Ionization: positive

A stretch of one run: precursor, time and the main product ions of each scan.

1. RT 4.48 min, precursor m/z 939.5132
939.511 100
937.551 3
937.493 3
936.579 3
935.551 5
652.867 2
601.698 2
572.253 2
533.313 2
521.292 2
419.215 2
414.172 2
409.224 2
303.184 2
287.118 1
216.130 2
215.126 2
169.118 2

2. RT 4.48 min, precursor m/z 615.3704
615.373 100
613.832 6
613.321 25
612.859 5
612.312 13
599.333 5
561.328 5
515.276 5
459.258 6
415.233 5
277.115 5
227.929 8
215.130 15
192.117 5
187.130 9
133.087 6
125.094 6
121.100 5

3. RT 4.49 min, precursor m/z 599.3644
599.370 45
597.327 100
596.831 22
596.329 82
579.335 32
347.194 21
289.167 19
259.153 21
233.066 18
215.127 79
192.125 24
187.133 38
177.114 27
169.119 19
141.092 17
133.082 34
125.096 23
97.100 24

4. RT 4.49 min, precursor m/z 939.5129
939.514 100
937.555 5
937.490 4
936.542 3
935.997 2
935.557 5
751.414 3
640.354 1
561.336 2
524.306 1
260.156 1
259.159 2
233.114 1
215.130 5
187.078 1
177.118 2
171.105 1
145.081 2

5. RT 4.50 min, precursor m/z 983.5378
983.543 100
981.579 3
981.502 2
980.599 4
980.538 1
979.591 6
979.507 3
825.326 1
798.479 1
795.482 1
525.184 1
455.189 2
384.145 1
259.140 1
225.112 1
216.129 2
215.125 9
198.095 1

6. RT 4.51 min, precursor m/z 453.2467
453.251 100
451.312 8
451.264 44
451.170 11
433.254 9
319.141 9
277.145 9
245.069 10
237.142 9
211.124 7
209.112 8
178.852 8
175.116 9
151.077 8
133.084 8
109.100 8
107.085 10
95.086 11

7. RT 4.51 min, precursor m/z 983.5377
983.541 100
981.563 3
980.600 2
979.589 4
979.502 3
961.541 1
815.396 1
795.429 2
676.359 1
493.283 1
265.084 2
216.130 2
215.158 1
215.128 10
215.102 2
138.135 2
133.089 2
89.062 3

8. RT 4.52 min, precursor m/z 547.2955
547.291 100
545.345 14
545.289 17
544.782 11
544.310 9
544.271 10
528.295 4
527.299 6
249.146 6
215.126 35
199.133 6
191.105 6
177.112 6
171.097 5
155.109 4
135.084 6
133.086 9
89.059 6

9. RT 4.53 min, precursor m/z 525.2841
523.764 17
523.278 75
522.765 100
522.344 25
522.276 57
513.316 22
509.285 28
507.367 17
487.338 28
391.215 18
323.179 21
233.067 22
215.129 88
171.101 42
133.084 38
121.102 21
107.083 18
89.060 21

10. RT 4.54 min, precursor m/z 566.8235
565.314 60
564.367 78
564.282 29
563.365 100
558.318 16
549.310 35
471.282 14
464.770 13
423.249 16
347.205 13
241.160 13
215.129 88
185.115 15
177.113 16
171.106 21
151.074 13
125.097 30
89.058 13

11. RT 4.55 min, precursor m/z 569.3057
569.304 100
567.805 8
567.299 17
566.810 11
566.368 17
566.295 25
496.773 8
347.208 7
303.179 9
259.156 7
216.132 8
215.126 65
199.134 7
197.116 7
171.102 14
133.088 7
125.095 10
89.058 10

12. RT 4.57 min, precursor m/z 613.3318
613.330 100
611.818 4
611.336 13
610.827 10
610.325 13
602.840 3
593.833 6
593.335 5
591.844 3
517.296 3
303.179 3
215.127 32
189.110 3
187.130 3
177.111 5
171.101 6
133.084 5
125.094 4
